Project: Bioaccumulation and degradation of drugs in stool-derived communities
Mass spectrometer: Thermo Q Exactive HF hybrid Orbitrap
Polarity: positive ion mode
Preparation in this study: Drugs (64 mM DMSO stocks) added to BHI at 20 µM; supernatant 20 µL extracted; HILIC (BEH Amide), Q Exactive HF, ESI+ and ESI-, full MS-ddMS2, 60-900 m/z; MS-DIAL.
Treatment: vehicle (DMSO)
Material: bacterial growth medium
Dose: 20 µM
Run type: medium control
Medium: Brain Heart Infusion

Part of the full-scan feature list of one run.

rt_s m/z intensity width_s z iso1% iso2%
128 69.705 5.7e5 5 - - -
128 67.548 4.9e5 2 - - -
128 282.181 3.9e5 6 - - -
129 304.177 4.0e6 2 - - -
129 324.146 2.8e6 2 - - -
129 224.176 2.5e6 2 - - -
129 297.127 2.1e6 2 - - -
129 344.182 1.4e6 2 - - -
129 207.113 9.2e5 3 - - -
129 790.413 7.2e5 6 - - -
129 273.145 7.1e5 5 - - -
129 67.547 6.4e5 3 - - -
129 350.207 5.8e5 5 - - -
129 364.223 4.3e5 2 - - -
129 98.072 3.9e5 3 - - -
129 528.249 1.6e6 3 - - -
129 754.449 7.3e5 2 - - -
129 118.098 6.1e5 2 - - -
129 275.105 4.8e5 2 - - -
129 396.224 4.2e5 2 - - -
129 665.306 4.1e5 3 - - -
129 172.097 3.9e5 2 - - -
129 304.166 2.3e6 2 - - -
129 74.097 1.8e6 11 - - -
129 183.113 1.8e6 3 - - -
129 294.167 1.7e6 2 - - -
129 242.113 1.3e6 4 - - -
129 335.044 1.2e6 5 - - -
129 214.107 8.8e5 2 - - -
129 680.398 7.5e5 3 - - -
129 346.161 5.8e5 2 - - -
129 223.144 5.6e5 3 - - -
129 431.232 4.9e5 7 - - -
129 271.140 4.4e5 4 - - -
129 297.181 3.6e5 3 - - -
129 157.134 3.4e5 3 - - -
129 546.327 3.3e5 3 - - -
130 293.172 3.9e6 2 - - -
130 235.053 3.8e6 2 - - -
130 725.398 3.2e6 2 1 45 -
130 235.101 3.0e6 2 - - -
130 257.101 2.2e6 2 - - -
130 173.129 1.8e6 3 - - -
130 235.181 1.4e6 2 - - -
130 326.171 1.4e6 6 1 20 -
130 117.102 1.3e6 2 - - -
130 209.129 1.3e6 5 - - -
130 202.155 1.3e6 3 - - -
130 76.076 1.3e6 3 - - -
130 550.335 1.0e6 2 - - -
130 273.075 9.5e5 2 - - -
130 673.403 9.3e5 2 - - -
130 217.154 9.1e5 3 - - -
130 479.286 8.2e5 3 - - -
130 82.054 6.5e5 2 - - -
130 171.113 6.1e5 2 - - -
130 497.345 5.9e5 3 - - -
130 314.150 5.2e5 3 - - -
130 473.276 5.1e5 4 - - -
130 269.150 4.9e5 3 - - -
130 425.276 3.9e5 3 - - -
130 210.124 3.7e5 3 - - -
130 582.396 3.4e5 2 - - -
130 524.345 2.7e6 3 1 30 -
130 229.155 1.4e6 4 - - -
130 126.066 1.0e6 3 - - -
130 513.268 9.0e5 2 - - -
130 549.340 8.5e5 2 - - -
130 374.276 7.4e5 3 - - -
130 158.096 7.3e5 2 - - -
130 253.118 5.5e5 5 - - -
130 224.151 5.3e5 2 - - -
130 217.108 3.9e5 5 - - -
130 122.820 3.4e5 2 - - -
131 386.168 2.2e6 2 - - -
131 581.366 1.5e6 3 1 34 -
131 631.320 1.2e6 2 - - -
131 657.397 1.1e6 3 1 40 -
131 422.240 9.2e5 3 - - -
131 732.465 5.6e5 2 - - -
131 580.311 3.2e5 3 - - -
131 393.236 4.1e6 2 - - -
131 276.171 3.4e6 2 1 18 -
131 360.195 2.5e6 8 1 21 -
131 221.103 2.3e6 2 - - -
131 282.156 1.3e6 3 - - -
131 225.160 1.0e6 3 - - -
131 399.260 9.8e5 5 - - -
131 433.245 9.6e5 4 1 24 -
131 413.275 7.2e5 5 - - -
131 315.192 6.9e5 3 - - -
131 253.154 5.4e5 4 - - -
131 60.546 5.1e5 2 - - -
131 401.276 4.9e5 3 - - -
131 170.081 4.4e5 3 - - -
131 220.108 4.2e5 5 - - -
131 60.547 3.8e5 3 - - -
131 336.138 3.7e5 3 - - -
131 410.276 3.2e5 3 - - -
132 207.088 2.8e6 2 - - -
